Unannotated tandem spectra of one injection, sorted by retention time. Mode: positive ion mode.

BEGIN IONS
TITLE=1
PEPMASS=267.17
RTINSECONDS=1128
98.868 59
154.934 21
185.909 20
189.995 24
207.068 58
211.083 145
224.865 56
231.053 67
234.932 86
238.993 24
248.987 187
249.862 21
250.834 999
251.875 85
END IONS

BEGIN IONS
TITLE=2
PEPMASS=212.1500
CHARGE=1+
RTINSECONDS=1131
69.950 37
119.113 33
126.058 139
133.831 74
140.953 25
141.960 89
148.064 98
151.971 89
152.817 89
163.053 148
166.003 71
167.046 74
169.925 999
176.129 33
179.938 237
184.089 49
194.009 375
195.056 299
END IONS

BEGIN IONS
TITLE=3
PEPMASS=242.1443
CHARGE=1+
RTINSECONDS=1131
84.033 38
98.090 61
158.058 99
162.992 75
169.984 93
182.941 38
183.954 76
185.997 672
193.096 67
195.947 74
197.089 116
198.040 85
200.033 999
210.078 91
212.023 343
214.038 42
214.885 40
223.996 580
END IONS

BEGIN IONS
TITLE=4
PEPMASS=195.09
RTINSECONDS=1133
88.973 449
109.038 90
109.891 45
116.876 107
121.064 125
122.948 44
127.000 93
131.007 79
132.950 407
134.914 123
137.125 103
138.074 746
138.871 47
148.858 214
150.944 91
151.863 56
163.872 43
176.971 999
END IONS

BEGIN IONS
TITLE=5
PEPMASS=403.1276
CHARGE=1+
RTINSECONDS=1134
242.959 574
273.130 284
284.707 320
296.041 243
342.000 203
356.115 272
358.054 399
371.766 609
372.833 127
374.971 999
387.245 907
395.738 775
END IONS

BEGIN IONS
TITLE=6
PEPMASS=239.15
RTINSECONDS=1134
72.005 127
89.056 71
90.962 133
122.944 45
138.952 84
170.857 260
182.067 999
192.893 52
195.144 439
196.967 179
200.924 53
203.060 117
207.030 603
208.880 607
211.036 85
220.936 669
223.090 112
225.068 48
END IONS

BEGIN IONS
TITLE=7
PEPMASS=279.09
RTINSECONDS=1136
148.834 682
200.898 999
204.782 880
219.053 58
223.145 42
233.076 76
237.212 22
246.912 224
248.939 26
261.020 42
END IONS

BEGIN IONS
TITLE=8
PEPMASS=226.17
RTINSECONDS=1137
73.041 22
142.062 156
144.039 51
148.061 90
170.043 999
183.966 681
185.200 31
186.026 83
191.209 32
194.070 82
195.234 37
198.131 112
208.125 203
209.082 168
211.271 60
END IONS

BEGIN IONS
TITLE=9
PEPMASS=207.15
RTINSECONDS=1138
71.932 141
86.886 38
88.984 325
105.995 31
111.091 27
116.972 49
131.065 31
133.039 475
138.917 30
144.991 240
151.089 999
161.202 35
164.956 82
174.885 428
189.067 303
189.989 63
190.901 147
192.901 38
END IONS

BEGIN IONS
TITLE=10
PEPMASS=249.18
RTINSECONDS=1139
137.001 29
147.143 37
165.060 24
175.189 38
189.016 95
191.011 36
193.065 63
203.027 102
205.002 36
207.033 63
213.234 23
216.815 328
221.057 25
230.995 999
234.838 35
END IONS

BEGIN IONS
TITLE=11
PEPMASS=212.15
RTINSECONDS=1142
93.939 52
96.945 28
113.958 50
122.946 29
125.833 72
127.038 26
133.957 51
134.857 37
149.045 28
152.196 27
156.051 25
163.009 238
168.076 27
169.865 999
179.899 150
184.048 126
193.890 280
195.111 189
END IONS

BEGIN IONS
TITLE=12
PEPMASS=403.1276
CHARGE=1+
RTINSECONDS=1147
219.957 115
247.078 196
262.131 70
273.922 280
288.884 85
289.856 613
291.196 98
299.871 121
314.252 158
317.884 134
326.868 172
330.958 84
335.729 265
340.195 195
357.917 67
372.007 999
386.157 383
395.040 112
END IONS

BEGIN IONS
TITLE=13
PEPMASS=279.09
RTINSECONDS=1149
166.948 46
200.928 999
204.778 998
222.985 96
232.929 86
246.931 299
261.022 74
END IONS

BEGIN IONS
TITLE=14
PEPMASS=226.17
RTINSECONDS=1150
86.026 26
142.030 136
149.950 29
165.880 24
169.953 999
179.901 71
181.199 28
182.878 42
183.968 485
194.072 82
195.021 40
198.193 20
198.859 25
208.072 252
208.931 214
209.930 83
211.171 47
END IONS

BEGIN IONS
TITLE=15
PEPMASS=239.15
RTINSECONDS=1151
71.936 156
77.933 97
90.920 128
132.994 208
147.133 89
170.915 88
175.033 66
179.007 265
182.099 777
192.780 97
194.993 731
206.935 999
207.864 54
209.111 598
211.162 82
221.145 722
223.117 262
224.970 84
END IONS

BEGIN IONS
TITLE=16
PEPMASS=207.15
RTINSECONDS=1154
71.994 153
88.963 418
110.971 26
114.913 24
123.057 25
128.926 28
133.010 582
136.968 25
138.963 22
144.940 278
147.063 46
150.979 999
160.991 85
164.964 99
174.809 345
188.999 246
190.859 139
END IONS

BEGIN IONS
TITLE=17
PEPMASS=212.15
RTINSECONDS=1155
96.956 70
105.123 42
119.902 61
121.075 76
123.991 49
125.893 136
138.905 77
141.914 91
152.951 75
162.960 189
166.116 61
166.968 147
169.979 999
179.962 259
181.955 135
184.184 134
194.031 672
194.921 499
END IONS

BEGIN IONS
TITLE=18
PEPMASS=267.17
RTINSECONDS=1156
98.953 80
111.052 74
120.878 108
155.092 114
163.036 63
190.873 70
207.039 148
209.099 109
209.947 73
210.839 384
216.831 45
221.018 274
225.102 68
235.037 168
237.067 116
248.915 565
250.841 999
251.854 165
END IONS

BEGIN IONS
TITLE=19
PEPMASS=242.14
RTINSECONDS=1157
102.031 42
115.943 31
156.031 41
158.004 86
162.119 59
180.073 70
181.119 22
181.870 25
184.868 27
186.087 615
193.037 22
200.008 578
209.914 174
211.782 71
214.028 46
215.133 22
223.982 999
225.048 176
END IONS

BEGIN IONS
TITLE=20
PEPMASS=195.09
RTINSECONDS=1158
85.120 119
88.981 322
96.872 80
130.969 148
132.933 267
134.040 47
134.947 203
137.883 999
149.044 225
150.189 107
151.031 117
151.951 55
152.990 223
159.129 68
161.121 66
165.116 52
176.896 960
180.849 130
END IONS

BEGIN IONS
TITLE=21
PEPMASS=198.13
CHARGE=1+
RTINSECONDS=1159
83.955 103
97.990 112
107.000 127
114.003 300
120.032 73
124.038 235
124.976 231
126.083 38
134.123 58
142.167 36
150.000 39
153.035 80
165.980 999
170.043 190
179.920 901
181.074 191
183.195 84
184.954 85
END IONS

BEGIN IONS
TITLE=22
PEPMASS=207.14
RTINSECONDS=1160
71.971 141
88.899 400
90.951 34
107.134 35
116.906 54
131.826 69
132.959 770
136.937 52
145.047 628
148.900 76
150.915 999
161.010 53
163.040 37
165.073 300
174.812 476
179.055 39
188.959 431
192.055 60
END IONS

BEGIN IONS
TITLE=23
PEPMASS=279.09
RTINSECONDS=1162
148.848 574
166.937 25
172.995 23
200.926 999
204.763 777
222.832 35
232.844 67
246.954 301
250.890 22
261.030 61
END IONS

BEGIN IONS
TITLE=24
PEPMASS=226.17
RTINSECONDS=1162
120.034 91
141.932 138
144.162 35
152.000 24
157.946 29
166.051 26
169.088 46
169.996 999
175.950 26
180.120 53
183.052 26
183.939 709
194.103 132
195.069 41
207.944 220
208.997 106
209.946 22
210.908 36
END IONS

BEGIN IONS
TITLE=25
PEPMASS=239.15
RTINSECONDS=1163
71.881 94
78.020 76
85.103 71
90.902 137
133.061 200
154.892 58
161.000 98
171.012 81
182.053 266
192.998 176
195.030 286
196.982 91
203.031 93
207.041 999
208.986 277
211.066 87
220.947 379
222.931 205
END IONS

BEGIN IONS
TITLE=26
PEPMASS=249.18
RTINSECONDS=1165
110.957 30
138.972 22
147.010 21
148.971 26
150.939 34
160.985 23
171.130 30
172.920 79
175.047 42
189.152 162
191.021 22
193.091 33
203.016 134
205.076 22
216.979 446
220.907 21
230.984 999
END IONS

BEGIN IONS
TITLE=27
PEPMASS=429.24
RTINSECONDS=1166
232.001 48
242.979 63
280.995 40
299.154 44
308.784 53
310.283 76
340.943 999
360.811 69
361.340 73
369.198 84
371.291 108
373.326 50
379.098 66
383.097 626
397.130 204
401.242 76
411.146 75
419.882 37
END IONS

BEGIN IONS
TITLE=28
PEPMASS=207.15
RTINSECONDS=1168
71.920 129
88.952 336
90.900 33
100.914 50
105.035 32
128.907 30
132.887 594
137.064 37
143.009 29
144.956 247
146.144 37
147.139 50
150.890 999
161.106 129
164.949 186
174.842 386
188.964 318
190.838 55
END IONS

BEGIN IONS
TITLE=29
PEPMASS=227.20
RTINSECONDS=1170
90.891 107
126.953 61
148.968 28
162.956 26
166.952 28
169.928 999
170.930 28
173.023 23
177.154 35
178.992 40
184.130 76
184.973 136
191.119 65
194.966 599
195.939 851
196.787 53
208.943 701
210.112 29
END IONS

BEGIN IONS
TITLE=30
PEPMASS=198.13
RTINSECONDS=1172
84.000 42
84.907 104
113.867 78
124.976 282
126.030 65
138.942 329
141.985 192
148.941 116
150.878 113
153.948 60
155.999 145
163.045 55
164.949 96
165.934 999
170.033 402
170.806 92
181.167 265
182.951 88
END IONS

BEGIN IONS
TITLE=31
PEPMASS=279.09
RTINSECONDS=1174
148.883 566
200.874 960
204.822 999
219.009 21
222.922 78
232.925 78
236.848 30
247.008 191
261.199 57
END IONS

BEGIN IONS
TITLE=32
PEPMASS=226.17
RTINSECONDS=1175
121.029 23
141.892 217
143.955 26
148.197 21
149.911 31
152.024 30
156.069 35
166.967 23
170.003 999
179.991 63
183.987 839
193.993 244
195.920 34
197.940 44
208.066 176
209.023 131
209.955 127
211.019 90
END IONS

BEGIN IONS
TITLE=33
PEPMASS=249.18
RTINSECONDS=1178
132.997 27
158.876 30
160.809 54
165.003 65
166.964 23
175.141 90
188.898 86
191.136 106
193.007 128
202.898 73
205.229 36
207.098 32
213.099 40
216.784 400
230.948 999
232.188 30
233.066 24
233.774 27
END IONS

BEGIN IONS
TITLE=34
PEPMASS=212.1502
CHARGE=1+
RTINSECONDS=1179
82.984 60
99.914 62
119.033 23
123.874 29
125.949 73
134.025 41
136.968 52
142.009 48
153.198 23
156.129 27
163.035 147
166.046 26
169.977 999
179.065 43
179.927 246
183.981 71
194.094 523
195.134 82
END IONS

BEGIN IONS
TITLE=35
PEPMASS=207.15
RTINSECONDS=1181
72.917 68
88.936 271
91.012 56
117.134 35
119.038 55
128.898 74
132.902 688
137.141 42
145.038 344
146.903 43
148.924 82
150.957 999
161.066 37
162.951 39
165.024 105
174.807 454
188.865 520
190.969 85
END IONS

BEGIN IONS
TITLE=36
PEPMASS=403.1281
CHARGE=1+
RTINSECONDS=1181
220.868 88
221.874 78
229.125 56
284.117 110
284.966 319
298.274 86
304.669 225
313.166 146
320.001 236
330.046 90
341.801 106
346.043 100
357.949 717
358.779 171
371.998 999
381.219 498
386.417 53
395.053 106
END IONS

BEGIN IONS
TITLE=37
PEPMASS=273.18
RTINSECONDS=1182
90.873 113
143.083 46
160.820 47
185.124 77
189.140 62
197.129 37
198.997 136
202.978 70
204.869 464
215.100 171
226.927 288
228.938 52
237.122 37
241.036 108
245.045 55
255.043 999
256.242 42
258.083 44
END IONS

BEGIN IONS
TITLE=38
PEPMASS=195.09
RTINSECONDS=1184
70.894 34
113.019 90
124.891 41
132.888 128
134.953 289
136.134 52
136.988 98
137.925 778
138.950 38
144.969 49
148.934 327
153.027 157
167.127 140
174.994 71
177.013 999
177.952 142
180.808 138
END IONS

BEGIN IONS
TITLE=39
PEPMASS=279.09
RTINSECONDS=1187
148.816 578
167.018 21
200.833 799
204.793 999
222.929 51
233.034 96
246.937 282
261.148 41
END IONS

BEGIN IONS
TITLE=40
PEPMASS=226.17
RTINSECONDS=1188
140.029 20
151.114 42
170.057 999
179.844 102
184.034 538
190.862 37
194.018 202
208.096 127
209.079 104
209.914 45
211.062 40
END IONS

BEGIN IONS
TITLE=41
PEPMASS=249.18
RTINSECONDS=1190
95.060 25
133.077 74
149.005 22
150.914 39
172.960 49
175.080 88
188.955 80
190.984 66
193.076 53
202.869 187
204.984 128
207.055 90
213.014 158
216.820 434
218.971 29
223.068 24
231.150 999
END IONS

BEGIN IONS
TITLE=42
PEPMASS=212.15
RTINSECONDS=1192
81.976 63
91.952 32
94.119 37
125.960 142
130.081 86
141.960 37
144.124 58
156.129 41
163.055 250
165.977 320
166.958 26
169.991 999
179.978 115
194.042 814
195.113 245
197.030 62
END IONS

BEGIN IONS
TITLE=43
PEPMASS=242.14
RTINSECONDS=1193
80.915 91
101.994 95
131.871 80
135.105 75
154.961 49
157.944 410
179.891 147
185.962 999
187.956 55
195.989 127
199.999 800
206.105 47
209.878 210
212.048 53
223.926 494
224.891 189
225.959 80
227.087 60
END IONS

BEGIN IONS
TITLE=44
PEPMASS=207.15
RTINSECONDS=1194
71.899 99
72.996 46
88.970 389
90.873 148
118.907 35
131.037 82
132.928 663
144.950 394
147.107 53
150.951 999
160.906 179
163.045 70
165.073 59
174.797 470
176.917 76
178.941 64
188.926 316
190.233 58
END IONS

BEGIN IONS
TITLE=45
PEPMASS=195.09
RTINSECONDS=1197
80.872 79
88.968 579
106.952 274
118.919 111
126.983 123
133.027 392
135.056 319
137.105 211
137.856 999
148.875 335
150.865 300
152.017 196
153.094 236
164.937 76
167.027 204
175.094 119
177.060 966
180.984 283
END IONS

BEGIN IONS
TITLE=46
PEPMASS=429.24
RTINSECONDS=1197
257.957 37
282.874 48
309.199 296
326.793 37
329.101 93
340.950 704
354.918 53
359.146 45
371.167 45
382.966 999
397.233 127
406.230 66
411.406 115
420.197 118
END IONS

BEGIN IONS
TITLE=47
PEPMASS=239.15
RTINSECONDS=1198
77.888 90
83.077 69
88.861 57
90.941 304
123.070 141
132.892 261
170.950 154
182.030 831
189.054 95
192.826 170
193.968 48
195.074 300
196.955 330
203.106 122
206.992 999
208.836 865
221.061 528
223.047 269
END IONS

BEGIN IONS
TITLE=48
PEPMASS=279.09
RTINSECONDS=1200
148.810 502
155.915 29
172.875 20
200.867 999
204.763 731
211.001 21
222.944 46
233.086 70
235.146 23
247.076 245
261.141 76
END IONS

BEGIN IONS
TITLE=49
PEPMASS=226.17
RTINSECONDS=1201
142.039 202
155.887 21
157.870 23
169.910 999
178.095 52
179.964 78
181.194 26
181.858 24
184.094 690
190.126 27
199.003 40
207.984 156
END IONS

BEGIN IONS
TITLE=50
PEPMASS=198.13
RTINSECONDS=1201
66.961 48
113.996 455
124.059 295
125.041 334
128.001 107
131.932 180
133.965 54
134.943 97
137.871 70
152.042 81
154.974 217
155.944 190
163.196 58
163.958 65
165.984 999
170.134 64
180.023 793
180.969 52
END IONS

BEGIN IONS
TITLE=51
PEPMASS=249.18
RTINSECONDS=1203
92.958 26
173.091 46
175.109 31
188.926 86
190.920 87
192.963 47
202.862 100
205.073 77
207.100 60
216.795 301
231.084 999
END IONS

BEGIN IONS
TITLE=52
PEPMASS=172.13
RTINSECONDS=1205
72.967 45
84.917 26
88.910 656
90.000 246
106.917 29
108.978 138
110.048 41
113.892 117
126.126 34
128.017 240
129.956 49
137.111 86
138.916 146
140.948 39
153.946 637
155.019 999
157.194 62
157.930 67
END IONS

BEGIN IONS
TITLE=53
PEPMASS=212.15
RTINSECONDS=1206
70.890 23
114.031 22
119.885 32
122.927 78
163.042 60
169.958 999
175.972 92
179.885 248
193.969 316
194.971 240
END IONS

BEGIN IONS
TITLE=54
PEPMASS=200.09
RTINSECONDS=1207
71.079 85
74.944 40
88.916 63
95.032 43
112.125 41
127.028 189
141.032 59
147.129 47
153.904 136
154.822 148
164.106 90
166.918 71
167.907 405
169.852 72
171.209 55
172.022 999
181.951 411
184.958 64
END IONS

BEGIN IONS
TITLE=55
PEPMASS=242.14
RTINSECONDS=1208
81.040 27
107.944 37
145.107 46
157.930 341
159.123 40
169.153 70
183.881 39
186.029 999
189.115 32
192.123 29
192.957 49
198.027 174
199.879 946
207.216 48
210.105 179
211.949 133
214.038 31
223.967 259
END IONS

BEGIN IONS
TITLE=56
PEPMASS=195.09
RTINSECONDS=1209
107.118 30
123.039 29
132.998 32
136.068 20
137.949 118
148.982 62
162.802 999
177.045 176
END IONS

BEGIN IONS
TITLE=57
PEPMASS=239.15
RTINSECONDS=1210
89.002 196
90.961 160
133.014 70
140.085 79
146.005 179
166.921 70
170.912 240
178.966 147
182.004 942
193.150 216
195.000 432
196.816 148
206.854 999
208.247 119
209.033 645
212.266 105
221.007 874
222.924 101
END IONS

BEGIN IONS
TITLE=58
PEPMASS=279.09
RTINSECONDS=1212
148.880 655
171.008 26
200.961 999
204.778 923
218.867 60
222.980 41
232.906 108
246.949 301
261.137 45
END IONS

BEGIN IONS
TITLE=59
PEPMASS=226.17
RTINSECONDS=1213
91.040 21
141.928 209
170.013 999
179.920 52
181.219 23
183.865 648
193.810 74
196.046 22
207.888 117
209.071 83
END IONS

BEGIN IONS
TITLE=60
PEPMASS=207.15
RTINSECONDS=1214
62.898 37
71.933 145
73.025 80
88.954 470
90.887 52
106.885 121
116.931 42
124.990 50
132.949 597
145.026 605
151.021 999
161.000 73
162.969 54
164.151 117
164.984 170
174.876 733
189.082 302
190.204 53
END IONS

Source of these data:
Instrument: LTQ Orbitrap XL
Study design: Non-target screening of polar organic contaminants in Swiss wastewater effluent using high resolution MS/MS.
Preparation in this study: LC-HRMS/MS on LTQ Orbitrap XL, positive electrospray ionization mode.
Sample: material: wastewater effluent; method: positive mode, LTQ Orbitrap XL
Data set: Characterising Swiss Wastewater with HR-MS/MS 2014
